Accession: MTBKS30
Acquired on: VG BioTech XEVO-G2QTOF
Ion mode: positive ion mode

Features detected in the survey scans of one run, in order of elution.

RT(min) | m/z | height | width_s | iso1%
6.84 | 153.122 | 1.5e2 | 4 | -
6.84 | 597.256 | 1.3e2 | 1 | -
6.84 | 421.240 | 4.5e2 | 4 | -
6.84 | 403.225 | 1.7e2 | 4 | -
6.84 | 393.248 | 2.1e2 | 3 | -
6.84 | 607.160 | 1.6e2 | 3 | -
6.84 | 190.955 | 1.5e2 | 4 | -
6.84 | 154.989 | 1.2e2 | 2 | -
6.85 | 528.184 | 1.2e2 | 3 | -
6.85 | 147.933 | 1.6e2 | 3 | -
6.85 | 128.948 | 1.5e2 | 5 | -
6.85 | 253.213 | 1.3e2 | 3 | -
6.88 | 449.116 | 3.5e2 | 2 | -
6.88 | 228.194 | 3.2e2 | 8 | -
6.88 | 295.223 | 2.6e2 | 3 | -
6.88 | 148.058 | 1.2e2 | 5 | -
6.88 | 211.169 | 2.3e2 | 3 | -
6.88 | 435.326 | 1.9e2 | 2 | -
6.88 | 165.985 | 1.3e2 | 4 | -
6.88 | 171.138 | 2.3e2 | 3 | -
6.88 | 111.521 | 1.8e2 | 7 | -
6.88 | 579.168 | 1.4e2 | 2 | -
6.89 | 224.165 | 2.5e2 | 5 | -
6.89 | 535.228 | 1.9e2 | 1 | -
6.89 | 130.048 | 1.8e2 | 7 | -
6.89 | 618.309 | 3.2e2 | 1 | -
6.89 | 102.014 | 2.0e2 | 3 | -
6.90 | 143.037 | 1.4e2 | 5 | -
6.90 | 450.113 | 1.2e2 | 2 | -
6.90 | 630.271 | 6.2e2 | 3 | 45
6.90 | 223.982 | 1.6e2 | 1 | -
6.90 | 142.122 | 1.5e2 | 1 | -
6.90 | 135.116 | 1.2e2 | 2 | -
6.90 | 630.282 | 5.7e2 | 2 | -
6.90 | 175.149 | 1.9e2 | 3 | -
6.90 | 504.285 | 1.6e2 | 2 | -
6.90 | 186.958 | 1.6e2 | 2 | -
6.90 | 295.232 | 1.6e2 | 4 | -
6.90 | 533.333 | 1.2e2 | 2 | -
6.91 | 184.986 | 2.7e2 | 2 | -
6.91 | 469.250 | 2.3e2 | 2 | -
6.91 | 149.929 | 2.0e2 | 5 | -
6.91 | 211.173 | 1.6e2 | 1 | -
6.91 | 147.933 | 1.6e2 | 1 | -
6.91 | 94.046 | 1.2e2 | 3 | -
6.91 | 169.085 | 2.5e2 | 4 | -
6.91 | 525.233 | 2.4e2 | 2 | -
6.92 | 532.334 | 1.9e2 | 3 | -
6.92 | 423.297 | 1.4e2 | 3 | -
6.92 | 532.322 | 2.3e2 | 3 | -
6.92 | 181.123 | 6.1e2 | 3 | 12
6.92 | 199.139 | 1.7e2 | 4 | -
6.93 | 199.134 | 2.4e2 | 4 | -
6.93 | 689.350 | 1.6e2 | 2 | -
6.93 | 90.508 | 1.2e2 | 3 | -
6.93 | 188.959 | 2.0e2 | 3 | -
6.93 | 623.213 | 1.6e2 | 2 | -
6.94 | 228.197 | 3.3e2 | 3 | -
6.94 | 111.043 | 1.3e2 | 3 | -
6.94 | 223.988 | 1.3e2 | 3 | -
6.94 | 211.168 | 1.9e2 | 2 | -
6.94 | 535.219 | 3.6e2 | 3 | -
6.94 | 184.983 | 3.1e2 | 7 | -
6.94 | 455.288 | 1.3e2 | 2 | -
6.95 | 449.106 | 5.6e2 | 8 | 22
6.95 | 648.205 | 1.4e2 | 2 | -
6.96 | 171.143 | 2.0e2 | 5 | -
6.96 | 543.229 | 1.5e2 | 4 | -
6.96 | 677.266 | 2.1e2 | 2 | -
6.97 | 648.216 | 2.1e2 | 2 | -
6.97 | 295.226 | 1.5e2 | 3 | -
6.97 | 224.164 | 1.3e2 | 1 | -
6.97 | 111.523 | 1.3e2 | 2 | -
6.97 | 181.120 | 2.9e2 | 1 | -
6.97 | 94.045 | 2.3e2 | 1 | -
6.98 | 158.153 | 3.7e2 | 3 | -
6.98 | 676.267 | 3.5e2 | 3 | -
6.98 | 143.039 | 2.7e2 | 1 | -
6.98 | 676.255 | 1.9e2 | 3 | -
6.98 | 609.163 | 1.8e2 | 1 | -
6.98 | 199.171 | 1.8e2 | 2 | -
6.98 | 293.204 | 1.4e2 | 1 | -
6.99 | 110.018 | 3.1e2 | 7 | -
6.99 | 449.123 | 2.3e2 | 2 | -
6.99 | 527.176 | 1.5e2 | 2 | -
6.99 | 224.159 | 1.4e2 | 2 | -
6.99 | 149.131 | 1.4e2 | 3 | -
6.99 | 211.165 | 1.3e2 | 2 | -
6.99 | 171.137 | 2.0e2 | 2 | -
6.99 | 90.507 | 1.8e2 | 1 | -
6.99 | 190.957 | 1.8e2 | 5 | -
6.99 | 183.137 | 1.6e2 | 1 | -
7.00 | 675.275 | 5.0e2 | 2 | 34
7.00 | 184.987 | 2.8e2 | 4 | -
7.00 | 237.185 | 1.4e2 | 2 | -
7.00 | 217.193 | 1.2e2 | 2 | -
7.01 | 148.058 | 1.7e2 | 2 | -
7.01 | 511.198 | 1.4e2 | 6 | -
7.01 | 293.214 | 1.7e2 | 5 | -
7.01 | 224.167 | 1.6e2 | 4 | -
